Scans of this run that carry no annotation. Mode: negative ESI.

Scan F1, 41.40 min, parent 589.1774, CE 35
[241.0852,4]  [285.2387,4]  [373.1470,19]  [399.1550,21]  [417.1530,100]  [527.2645,25]  [529.1684,27]  [540.2499,2]  [545.1776,33]  [553.2816,3]  [571.2100,35]

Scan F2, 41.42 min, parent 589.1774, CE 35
[241.0897,6]  [285.1823,3]  [373.1381,23]  [399.2380,24]  [417.1760,100]  [527.1964,27]  [529.1967,32]  [540.2405,4]  [545.1779,37]  [553.2519,3]  [571.2747,38]

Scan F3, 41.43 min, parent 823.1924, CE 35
[298.8280,30]  [337.0312,39]  [367.0941,67]  [410.8395,100]  [646.6280,46]  [661.1636,66]  [675.3599,35]  [687.2929,45]  [705.1842,35]  [733.2115,25]  [736.0640,62]  [779.3658,93]  [787.1298,25]  [805.2554,52]

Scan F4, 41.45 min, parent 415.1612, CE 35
[130.9870,2]  [148.9117,8]  [152.0294,3]  [153.0175,9]  [191.1231,4]  [206.9031,2]  [210.9689,4]  [219.0596,3]  [240.9043,2]  [297.0093,3]  [315.1686,7]  [371.1411,100]  [397.2110,41]

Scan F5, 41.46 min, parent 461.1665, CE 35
[149.0321,6]  [160.9854,6]  [191.0589,6]  [233.0936,8]  [235.2044,6]  [293.0593,24]  [299.0076,4]  [329.2848,16]  [367.1489,16]  [373.0881,4]  [415.1646,100]  [417.4110,3]  [443.1899,3]

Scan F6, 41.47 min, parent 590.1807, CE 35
[241.1405,6]  [373.2103,23]  [399.2422,25]  [400.1802,4]  [417.2057,100]  [418.1570,16]  [527.2634,25]  [528.2617,6]  [529.2871,30]  [530.2155,6]  [545.2180,39]  [546.2828,9]  [571.2356,36]  [572.2723,9]

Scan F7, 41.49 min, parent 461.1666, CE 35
[148.8906,13]  [161.0005,11]  [191.1531,10]  [220.9986,5]  [233.1105,19]  [235.0225,10]  [293.1953,46]  [299.1918,5]  [311.2392,5]  [329.1473,42]  [367.2093,47]  [373.1509,12]  [415.2224,100]  [443.3497,11]

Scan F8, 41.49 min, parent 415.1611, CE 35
[131.0038,17]  [143.0243,6]  [149.0189,70]  [153.0679,8]  [160.8259,6]  [191.0599,26]  [211.1202,17]  [220.9010,17]  [250.9767,17]  [293.0685,18]  [315.1183,12]  [371.2197,100]  [396.4265,7]  [397.2686,33]

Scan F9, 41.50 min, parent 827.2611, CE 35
[580.3369,22]  [647.3609,20]  [649.8503,23]  [650.7604,48]  [651.4306,94]  [668.2340,18]  [736.4069,26]  [741.1262,44]  [767.0850,22]  [782.5240,38]  [783.2458,93]  [791.4184,25]  [808.3961,38]  [809.4276,100]

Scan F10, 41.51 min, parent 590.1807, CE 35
[241.1290,7]  [373.2251,23]  [399.1771,26]  [400.2420,5]  [417.1837,100]  [418.2958,17]  [527.2491,24]  [528.4520,11]  [529.2509,25]  [530.2343,8]  [545.2325,39]  [546.2788,8]  [571.2133,37]  [572.1948,11]

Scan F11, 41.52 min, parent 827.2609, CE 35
[585.2362,19]  [634.6324,23]  [649.6823,25]  [650.8079,100]  [651.5480,59]  [665.3414,31]  [707.4639,20]  [748.2443,18]  [767.4388,24]  [782.1175,19]  [783.3699,58]  [795.2996,22]  [808.3337,53]  [809.2735,60]

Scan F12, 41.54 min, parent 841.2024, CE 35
[519.1574,4]  [593.1946,21]  [635.2531,100]  [664.2818,3]  [665.2960,4]  [719.0956,3]  [720.3231,2]  [722.0438,3]  [755.0763,3]  [796.3622,13]  [797.0252,20]  [809.2513,6]  [822.3094,5]  [823.3368,4]

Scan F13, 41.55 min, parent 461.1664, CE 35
[160.9382,6]  [293.1460,12]  [294.1601,8]  [298.8644,6]  [300.1385,17]  [329.2706,9]  [330.3001,15]  [367.1668,19]  [368.2369,15]  [374.3362,12]  [415.1867,12]  [416.2140,100]  [418.1019,7]  [444.2422,5]

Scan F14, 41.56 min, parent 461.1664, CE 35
[161.0229,3]  [191.0849,4]  [233.0414,5]  [293.0674,7]  [294.1728,5]  [299.1714,3]  [300.1366,5]  [329.1554,11]  [330.0744,4]  [367.1353,7]  [368.1649,8]  [374.2915,8]  [416.2489,100]  [418.2495,3]

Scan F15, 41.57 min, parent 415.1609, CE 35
[148.9636,100]  [150.0363,25]  [152.0062,18]  [153.0811,28]  [190.9828,52]  [207.0053,13]  [211.1982,23]  [241.1396,20]  [294.1539,19]  [371.2498,16]  [372.1841,66]  [373.2107,29]  [397.2351,97]  [398.1903,64]

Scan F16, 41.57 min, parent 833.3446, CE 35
[415.1807,28]  [417.1176,27]  [485.2222,29]  [617.2293,25]  [657.4798,99]  [711.3232,22]  [742.0428,30]  [743.4787,21]  [772.8449,25]  [784.0714,25]  [789.5290,100]  [800.7353,24]  [814.6975,93]  [815.4079,64]

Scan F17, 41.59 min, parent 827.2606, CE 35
[634.3270,35]  [648.3397,16]  [651.5134,67]  [652.4726,46]  [707.1984,40]  [728.1868,20]  [737.5005,21]  [738.3731,30]  [742.3359,24]  [768.8973,20]  [784.2092,48]  [809.5103,58]  [810.3261,100]  [811.8533,18]

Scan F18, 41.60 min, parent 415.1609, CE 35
[130.9923,22]  [148.9858,100]  [149.9651,31]  [152.9740,14]  [191.0994,33]  [192.0536,10]  [251.0419,12]  [251.8977,13]  [293.1364,11]  [294.0109,14]  [371.1011,73]  [372.1858,45]  [397.1645,98]  [398.2006,65]

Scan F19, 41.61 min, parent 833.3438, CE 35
[363.3457,12]  [373.0363,14]  [415.2228,27]  [417.2062,17]  [657.3118,38]  [671.1437,19]  [701.4959,12]  [711.6019,12]  [743.3855,21]  [772.8386,15]  [789.2842,36]  [800.3884,24]  [814.1365,20]  [815.2864,100]

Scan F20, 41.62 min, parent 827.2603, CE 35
[471.4915,19]  [504.4548,15]  [639.5456,14]  [647.1273,35]  [648.2289,27]  [651.1467,23]  [652.3826,45]  [665.5891,22]  [708.2502,14]  [750.4479,26]  [767.1822,18]  [784.1438,20]  [809.9310,100]  [810.5888,15]

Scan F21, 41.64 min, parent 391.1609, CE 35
[161.9638,12]  [211.0365,20]  [247.1797,4]  [268.9762,6]  [304.9325,11]  [306.0029,6]  [317.0514,5]  [344.0466,15]  [345.3891,67]  [346.1788,4]  [350.1231,7]  [361.2015,33]  [364.0929,10]  [373.2332,100]

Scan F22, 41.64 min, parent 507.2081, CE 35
[273.2765,4]  [333.3172,2]  [446.2597,2]  [448.4431,27]  [462.1218,100]  [490.4124,29]

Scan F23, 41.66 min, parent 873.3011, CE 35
[535.3566,16]  [554.0099,6]  [567.2302,49]  [579.2584,7]  [697.5524,11]  [711.2980,16]  [715.3925,6]  [739.5311,9]  [771.4563,6]  [823.0656,7]  [829.2776,32]  [841.1823,8]  [843.5667,22]  [855.3174,100]

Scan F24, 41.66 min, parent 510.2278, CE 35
[283.1014,10]  [334.3760,6]  [348.4026,7]  [448.2412,24]  [449.5070,13]  [450.3922,7]  [462.1548,10]  [463.5663,8]  [464.2466,65]  [465.6935,11]  [466.3000,78]  [481.8260,6]  [491.6974,33]  [492.2999,100]

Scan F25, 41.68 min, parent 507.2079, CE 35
[448.2738,4]  [461.2470,36]  [462.1850,100]  [489.5424,3]  [490.4261,4]

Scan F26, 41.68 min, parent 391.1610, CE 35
[159.1886,12]  [161.0486,9]  [209.2049,20]  [211.1481,9]  [229.0539,22]  [243.1150,12]  [246.9324,32]  [303.2608,7]  [304.1794,10]  [330.9130,50]  [333.2614,20]  [345.0662,24]  [346.8923,11]  [373.3286,100]

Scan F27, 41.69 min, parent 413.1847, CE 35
[293.2770,2]  [379.2975,3]  [395.1914,100]  [397.2643,3]

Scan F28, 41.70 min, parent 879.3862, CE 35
[309.1246,49]  [439.2009,42]  [461.0753,88]  [507.1682,46]  [546.8159,45]  [615.0639,44]  [717.2496,85]  [793.1454,48]  [817.2103,88]  [834.6547,67]  [835.4794,96]  [848.3055,57]  [856.6498,72]  [861.3190,100]

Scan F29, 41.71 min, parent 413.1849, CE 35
[379.3273,2]  [395.2213,100]  [397.1588,3]

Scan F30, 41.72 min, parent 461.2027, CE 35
[149.0751,39]  [150.1062,20]  [191.0494,21]  [293.3279,22]  [294.1741,27]  [300.3396,19]  [330.2524,36]  [367.2249,16]  [368.2348,18]  [374.1226,56]  [415.6779,51]  [416.2939,100]  [418.2305,30]  [444.3797,30]

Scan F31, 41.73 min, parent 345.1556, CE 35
[100.8784,5]  [113.0557,5]  [143.0338,4]  [147.1265,3]  [158.8900,4]  [161.0229,43]  [183.0346,100]

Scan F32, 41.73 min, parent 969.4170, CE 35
[403.3978,9]  [608.9787,22]  [625.2200,8]  [639.4152,8]  [675.5059,13]  [763.0498,14]  [789.7718,30]  [793.3881,100]  [803.3936,10]  [905.5428,10]  [907.9383,14]  [933.5422,13]  [939.7691,8]  [951.2529,34]

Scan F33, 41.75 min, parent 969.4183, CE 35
[494.2810,9]  [609.2994,9]  [634.1264,5]  [674.9351,10]  [727.2698,6]  [756.8450,7]  [791.5754,7]  [793.4575,100]  [807.3599,5]  [848.9178,11]  [869.0965,7]  [905.3128,9]  [907.3113,7]  [909.1000,12]

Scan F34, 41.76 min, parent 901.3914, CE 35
[327.0304,16]  [439.2250,73]  [447.2280,32]  [461.3757,16]  [485.2907,31]  [725.3781,33]  [733.3924,18]  [769.4620,31]  [779.4646,21]  [780.4216,30]  [856.3901,17]  [857.3121,100]  [882.3811,33]  [883.3998,76]

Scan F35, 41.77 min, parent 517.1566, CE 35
[164.0943,49]  [174.9632,3]  [179.0542,100]  [319.1320,4]  [337.1089,17]  [341.1595,8]  [354.1050,4]  [355.1941,2]  [399.1848,8]  [417.2528,10]  [459.2977,16]  [471.3013,3]  [473.3670,3]  [499.2020,15]

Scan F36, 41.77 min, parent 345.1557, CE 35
[100.8676,3]  [113.0194,6]  [142.9725,6]  [159.1091,7]  [160.9257,56]  [183.1360,100]  [300.1983,3]  [301.3383,4]  [327.2838,5]

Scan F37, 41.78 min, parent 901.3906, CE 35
[439.3406,100]  [461.3342,14]  [499.4179,16]  [725.3978,29]  [734.3258,12]  [739.3267,15]  [769.5760,16]  [779.3063,20]  [780.4800,37]  [815.2133,29]  [857.3468,21]  [881.2911,12]  [882.2569,14]  [883.1457,43]

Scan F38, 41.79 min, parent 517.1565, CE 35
[163.1056,4]  [164.0028,42]  [175.0025,3]  [179.1275,100]  [319.1255,3]  [337.1949,17]  [341.1896,10]  [353.1526,3]  [354.1824,4]  [399.2416,4]  [417.1498,9]  [459.2816,13]  [471.1917,4]  [499.1291,11]

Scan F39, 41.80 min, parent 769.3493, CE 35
[269.0234,5]  [295.1438,5]  [299.3532,7]  [307.2187,100]  [519.3488,5]  [521.1250,7]  [593.3510,12]  [607.2968,7]  [689.3693,6]  [701.1006,6]  [707.0942,8]  [725.3100,51]  [733.2781,9]  [751.3096,21]

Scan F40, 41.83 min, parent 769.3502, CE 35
[283.1794,6]  [307.2180,100]  [439.2960,14]  [461.1178,18]  [563.2632,7]  [592.5811,5]  [593.3876,18]  [648.0047,7]  [707.3419,13]  [709.2430,6]  [725.2928,65]  [733.3795,7]  [736.9670,6]  [751.1078,21]

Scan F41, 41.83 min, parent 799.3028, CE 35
[299.1030,24]  [335.2977,11]  [336.2842,11]  [337.0957,73]  [507.1686,7]  [591.2919,7]  [593.0980,7]  [622.8154,22]  [709.1354,8]  [753.6069,13]  [754.3578,9]  [755.2982,100]  [780.4011,12]  [781.1503,20]

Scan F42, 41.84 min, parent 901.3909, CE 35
[486.4373,100]  [514.3124,48]  [523.2690,34]  [549.1646,28]  [620.3685,46]  [657.6359,22]  [664.3228,91]  [666.3806,38]  [726.2725,39]  [727.4225,20]  [752.1667,51]  [771.2756,26]  [842.2764,38]  [858.3222,97]

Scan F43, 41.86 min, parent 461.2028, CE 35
[143.0153,16]  [148.9178,100]  [160.9689,26]  [190.9852,49]  [220.8738,26]  [235.0328,21]  [250.8541,21]  [293.0399,88]  [299.1751,17]  [311.1057,28]  [329.1293,77]  [367.1512,96]  [415.2112,53]  [443.1367,19]

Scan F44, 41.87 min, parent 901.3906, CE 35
[373.3590,57]  [456.8963,24]  [485.2690,35]  [610.4162,32]  [661.5068,31]  [726.1301,100]  [740.3482,92]  [750.3916,50]  [770.1229,42]  [801.2113,38]  [840.5512,37]  [842.9472,20]  [858.2927,84]  [884.5549,40]

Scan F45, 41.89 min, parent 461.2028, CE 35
[148.8262,77]  [161.0581,33]  [190.9801,46]  [220.8017,18]  [232.9229,45]  [234.9938,30]  [250.9533,19]  [293.0474,99]  [299.1671,15]  [329.2253,64]  [367.1851,100]  [372.9783,15]  [415.2301,58]  [417.1989,24]

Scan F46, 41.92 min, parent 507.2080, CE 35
[327.2922,2]  [428.3696,4]  [461.1109,100]  [471.3914,2]  [489.2017,17]

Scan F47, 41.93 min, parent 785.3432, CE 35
[284.2975,5]  [285.2366,3]  [299.0900,10]  [327.2091,4]  [447.0961,6]  [609.2849,35]  [623.4543,4]  [637.1693,4]  [695.0604,10]  [699.2437,6]  [737.3254,3]  [741.3216,100]  [749.3958,3]  [767.3890,17]

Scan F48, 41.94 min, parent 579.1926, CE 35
[371.1488,100]  [375.1333,6]  [417.2992,8]  [419.1924,7]  [459.1826,9]  [461.2335,7]  [463.2827,6]  [517.3734,10]  [519.1486,18]  [532.6633,34]  [533.3625,13]  [535.3662,11]  [560.2737,12]  [561.2652,28]

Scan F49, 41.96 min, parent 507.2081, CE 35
[253.1347,3]  [293.0998,3]  [327.2564,3]  [331.3149,3]  [345.2314,4]  [389.4586,3]  [417.3132,3]  [428.4781,7]  [447.2999,6]  [461.2284,100]  [463.2114,3]  [488.4247,13]  [489.3252,11]  [498.6973,3]

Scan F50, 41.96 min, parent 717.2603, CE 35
[296.1741,21]  [378.3949,19]  [416.8773,28]  [449.3379,19]  [466.7362,20]  [532.1873,31]  [540.2136,30]  [541.4199,28]  [555.3712,24]  [617.3224,23]  [673.4226,59]  [680.1994,21]  [698.4487,79]  [699.3148,100]

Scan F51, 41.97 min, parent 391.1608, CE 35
[212.1788,5]  [231.1803,10]  [272.3174,6]  [332.3041,2]  [345.1278,17]  [346.2194,30]  [364.1393,5]  [373.3235,100]  [374.2963,50]  [375.4478,20]  [377.2406,10]

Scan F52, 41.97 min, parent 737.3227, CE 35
[309.1202,26]  [327.1876,56]  [339.1777,50]  [453.3848,25]  [523.3369,27]  [561.3320,100]  [564.2344,44]  [575.2369,39]  [591.0126,25]  [643.2903,26]  [645.3168,91]  [677.3462,28]  [693.4608,71]  [719.3208,97]

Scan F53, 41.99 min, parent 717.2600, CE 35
[352.8103,30]  [417.2283,29]  [450.0653,35]  [487.3049,23]  [519.1730,18]  [528.4758,28]  [537.2433,54]  [540.4708,28]  [555.1202,60]  [615.4695,19]  [627.3748,56]  [673.4741,97]  [698.2650,100]  [699.4632,59]

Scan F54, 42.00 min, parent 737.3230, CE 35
[308.8414,31]  [324.0769,18]  [327.2155,60]  [339.2529,68]  [523.4219,15]  [561.4716,35]  [575.0870,20]  [591.2739,14]  [645.4025,57]  [663.4993,19]  [675.1570,15]  [693.2645,31]  [695.3982,32]  [719.3235,100]

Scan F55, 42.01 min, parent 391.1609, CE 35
[161.0098,4]  [231.1052,5]  [290.1349,4]  [291.2272,2]  [305.1753,10]  [330.3670,4]  [345.2654,11]  [346.2610,29]  [356.4080,3]  [373.2375,100]  [374.2353,46]  [375.2890,9]  [377.1774,7]

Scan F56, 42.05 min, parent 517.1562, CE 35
[179.0039,2]  [399.2535,47]  [400.2036,62]  [417.1633,16]  [418.2658,26]  [459.2250,8]  [460.2010,14]  [473.3242,56]  [474.1912,100]  [499.1855,27]  [500.2980,87]

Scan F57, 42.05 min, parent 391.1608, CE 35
[113.0287,9]  [131.0232,10]  [148.9073,100]  [160.8600,11]  [178.9299,9]  [191.0807,30]  [221.0349,11]  [231.2099,36]  [250.9061,17]  [260.9569,10]  [311.0611,9]  [347.2507,15]  [374.3413,60]  [375.3043,66]

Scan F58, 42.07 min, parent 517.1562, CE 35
[399.1688,32]  [400.1993,72]  [417.1783,11]  [418.2154,22]  [459.2255,4]  [460.2266,15]  [473.3544,33]  [474.1998,100]  [499.1932,11]  [500.2372,88]

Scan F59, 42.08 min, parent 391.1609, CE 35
[131.0051,26]  [149.0931,100]  [160.8754,12]  [191.0066,26]  [220.9416,29]  [231.1236,20]  [232.8756,11]  [251.1166,22]  [260.8413,17]  [293.0601,18]  [304.9384,9]  [347.1200,14]  [374.2223,33]  [375.2652,64]

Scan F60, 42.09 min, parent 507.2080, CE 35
[283.0338,5]  [299.3004,3]  [333.2362,6]  [345.2819,3]  [347.2656,65]  [447.1072,10]  [449.2203,11]  [461.0754,9]  [463.3105,27]  [465.1874,33]  [473.3634,4]  [479.1426,6]  [489.3017,2]  [491.2230,100]

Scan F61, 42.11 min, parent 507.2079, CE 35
[283.0784,3]  [305.3110,3]  [329.2076,26]  [333.2417,2]  [345.1432,6]  [347.2668,100]  [389.0840,2]  [447.2285,9]  [449.2786,6]  [461.2305,11]  [463.3091,30]  [465.1812,24]  [479.3755,14]  [491.3065,100]

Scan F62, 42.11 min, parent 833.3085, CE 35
[249.1550,4]  [371.2155,100]  [485.1169,6]  [487.1996,3]  [653.2285,3]  [656.5356,4]  [657.3859,9]  [671.1384,3]  [701.4107,3]  [747.2366,4]  [789.1265,13]  [813.1976,6]  [814.3367,7]  [815.2919,26]

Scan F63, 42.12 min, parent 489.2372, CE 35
[227.1966,16]  [252.9909,12]  [283.9700,23]  [285.1168,17]  [327.1806,42]  [357.2801,26]  [407.0816,25]  [409.2054,41]  [425.2708,100]  [429.3190,14]  [443.1715,76]  [445.1712,22]  [453.1961,19]  [471.3154,30]

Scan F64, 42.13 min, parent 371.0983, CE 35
[120.8987,5]  [232.1629,11]  [249.0037,85]  [250.1294,100]  [354.1878,12]

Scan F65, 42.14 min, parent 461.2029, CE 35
[148.9974,95]  [161.0091,15]  [191.0961,62]  [233.0965,18]  [250.8925,21]  [283.1882,100]  [293.0784,38]  [294.0782,29]  [301.2551,47]  [303.2316,18]  [331.2399,98]  [368.2599,19]  [417.3884,88]  [445.1964,28]

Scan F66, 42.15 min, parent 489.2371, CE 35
[227.1401,32]  [243.2574,15]  [253.1597,20]  [254.9852,24]  [284.1823,62]  [285.1477,91]  [327.1507,96]  [357.0928,17]  [407.2564,43]  [409.2225,100]  [425.3346,26]  [443.2478,46]  [445.2291,27]  [471.3012,43]

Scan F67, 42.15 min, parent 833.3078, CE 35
[249.0823,7]  [371.0882,100]  [417.2876,3]  [485.1597,4]  [487.3638,4]  [504.3959,2]  [657.3123,11]  [670.2189,3]  [695.2507,3]  [747.3942,5]  [770.1522,2]  [789.1363,10]  [814.2491,4]  [815.3559,13]

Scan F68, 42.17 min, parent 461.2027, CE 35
[143.0208,13]  [148.9504,100]  [160.9665,15]  [178.9006,18]  [191.0275,54]  [233.0671,16]  [283.1407,28]  [293.0782,47]  [294.1162,29]  [295.2808,14]  [301.0347,15]  [330.3210,24]  [331.2634,53]  [417.3178,15]

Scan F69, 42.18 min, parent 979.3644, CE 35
[516.9384,24]  [623.4881,16]  [625.2493,25]  [626.2549,18]  [667.3339,32]  [685.5897,16]  [725.5718,31]  [779.0579,23]  [799.2310,20]  [859.6227,59]  [861.6796,12]  [917.3969,21]  [935.1226,51]  [961.2896,100]

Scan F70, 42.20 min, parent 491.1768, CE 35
[328.2162,4]  [329.1036,7]  [371.1774,3]  [405.0661,13]  [445.2842,6]  [447.1088,100]  [473.0700,8]

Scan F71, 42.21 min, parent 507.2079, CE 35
[328.3826,3]  [345.0278,3]  [347.3571,7]  [421.2720,5]  [446.1242,2]  [462.2501,100]  [479.3583,2]  [489.4090,3]  [490.2386,20]

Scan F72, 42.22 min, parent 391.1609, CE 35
[214.8883,2]  [257.2236,3]  [271.1940,100]  [345.1384,7]  [355.4082,3]  [373.2949,59]  [376.2972,5]

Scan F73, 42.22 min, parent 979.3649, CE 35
[311.1241,12]  [428.1680,32]  [466.4097,8]  [473.2648,12]  [515.9174,18]  [517.1226,100]  [623.6286,11]  [768.5213,14]  [803.3366,31]  [863.5239,10]  [873.1916,14]  [898.9467,20]  [943.5992,20]  [961.2844,10]

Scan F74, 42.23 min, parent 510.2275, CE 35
[272.1213,9]  [315.7443,8]  [317.3680,5]  [330.2908,17]  [347.2717,31]  [348.2966,69]  [386.7346,7]  [448.0991,9]  [450.4238,9]  [464.1360,100]  [466.3670,17]  [480.1053,11]  [491.5051,16]  [492.2501,65]

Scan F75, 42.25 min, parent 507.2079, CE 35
[175.0751,3]  [421.3215,4]  [448.3390,12]  [461.7427,28]  [462.3807,100]  [464.4129,3]  [490.2994,9]

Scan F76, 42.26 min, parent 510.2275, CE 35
[330.2121,10]  [343.0410,8]  [347.3154,35]  [348.3118,87]  [392.1329,11]  [423.3945,9]  [448.2506,14]  [450.4641,9]  [462.2477,10]  [464.3196,69]  [466.1765,43]  [467.3562,12]  [480.3326,11]  [492.1779,100]

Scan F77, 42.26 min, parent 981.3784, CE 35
[325.2346,19]  [355.4389,41]  [515.7320,20]  [517.2288,100]  [563.6611,19]  [591.3889,24]  [657.2186,18]  [805.2268,74]  [831.2644,32]  [849.5654,26]  [854.9706,42]  [919.2762,46]  [937.2881,25]  [963.6719,30]

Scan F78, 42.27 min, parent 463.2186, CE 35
[143.0869,9]  [148.8971,100]  [150.0230,11]  [161.0312,12]  [178.9908,17]  [191.1148,45]  [221.0452,12]  [250.8730,18]  [289.0901,17]  [293.2003,27]  [294.1678,12]  [331.0985,37]  [332.0573,14]  [446.3947,14]

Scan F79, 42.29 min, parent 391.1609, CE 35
[211.1892,4]  [229.2280,3]  [257.2096,4]  [265.2469,3]  [271.1742,100]  [289.0648,2]  [309.2888,4]  [329.0732,4]  [332.0951,2]  [333.2159,7]  [347.3333,2]  [373.2835,62]  [376.2368,6]

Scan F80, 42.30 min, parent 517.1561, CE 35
[399.1465,72]  [417.2095,22]  [459.2563,6]  [473.2103,100]  [499.1484,62]

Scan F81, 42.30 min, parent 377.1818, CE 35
[143.0466,3]  [179.1989,6]  [215.1972,100]  [239.1000,3]  [269.2015,4]  [285.0534,3]  [296.2498,2]  [299.0784,3]  [311.3331,4]  [333.2726,3]  [341.1872,4]  [347.2242,3]  [349.2778,3]  [359.2758,84]

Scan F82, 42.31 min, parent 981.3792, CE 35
[305.0803,52]  [461.6748,26]  [517.1342,67]  [559.5060,43]  [597.6056,50]  [643.4784,72]  [734.0548,32]  [763.6368,43]  [805.3143,100]  [819.2773,43]  [853.2219,61]  [919.2375,43]  [935.3290,41]  [946.4598,35]

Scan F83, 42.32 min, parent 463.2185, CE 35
[142.9072,12]  [148.8394,100]  [149.8331,11]  [160.9595,11]  [178.9633,18]  [190.9739,49]  [220.9097,14]  [233.1701,17]  [250.9961,12]  [289.2852,10]  [293.0445,33]  [302.2168,11]  [331.0852,43]  [332.1114,12]

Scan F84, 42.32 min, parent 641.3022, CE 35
[447.4212,21]  [465.3198,100]  [579.3857,3]  [623.3386,36]

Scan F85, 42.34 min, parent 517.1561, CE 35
[399.1470,68]  [417.2760,23]  [459.1477,4]  [473.2020,100]  [499.1371,63]

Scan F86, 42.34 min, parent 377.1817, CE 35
[161.1473,5]  [197.0441,19]  [215.2332,80]  [287.2112,4]  [302.2286,3]  [311.2235,13]  [317.1787,3]  [329.1405,26]  [331.2792,62]  [333.2623,6]  [341.0684,6]  [347.2476,8]  [359.2424,100]  [360.3217,3]

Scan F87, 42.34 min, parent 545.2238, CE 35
[175.0430,4]  [192.9496,100]  [235.0965,27]  [337.1111,95]  [338.1370,4]  [355.0662,24]  [356.1890,5]  [399.1536,6]  [417.0178,11]  [418.0706,11]  [500.1456,4]  [501.0513,4]  [526.1558,7]  [527.3326,5]

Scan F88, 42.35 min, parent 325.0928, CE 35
[101.0046,11]  [112.9761,9]  [119.0697,58]  [143.0199,3]  [159.0120,5]  [160.9984,46]  [162.9936,100]

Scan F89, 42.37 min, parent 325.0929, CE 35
[100.9165,12]  [113.0207,7]  [118.9851,57]  [143.0030,2]  [158.9122,5]  [160.9414,43]  [163.0087,100]

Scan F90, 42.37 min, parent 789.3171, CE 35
[325.2579,59]  [442.7062,15]  [463.3558,16]  [519.2466,19]  [563.3032,18]  [609.2438,17]  [613.3471,29]  [627.2338,100]  [699.1104,20]  [725.1098,19]  [728.3690,16]  [745.1292,57]  [757.3741,20]  [771.2664,54]

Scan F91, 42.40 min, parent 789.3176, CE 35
[325.0044,14]  [463.4833,8]  [563.0375,9]  [609.1812,8]  [613.3840,31]  [627.2239,100]  [667.5464,11]  [671.2423,9]  [709.8635,9]  [729.3766,13]  [745.3221,32]  [753.2169,10]  [759.4479,9]  [771.2972,60]

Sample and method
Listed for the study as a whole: Petroselinum crispum, blank sample
Acquired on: LTQ-FT (Thermo Fisher Scientific)
Sample: treatment: greenhouse grown; organism: Petroselinum crispum; cultivar: Paramount
Title: LC-MS analysis of parsley
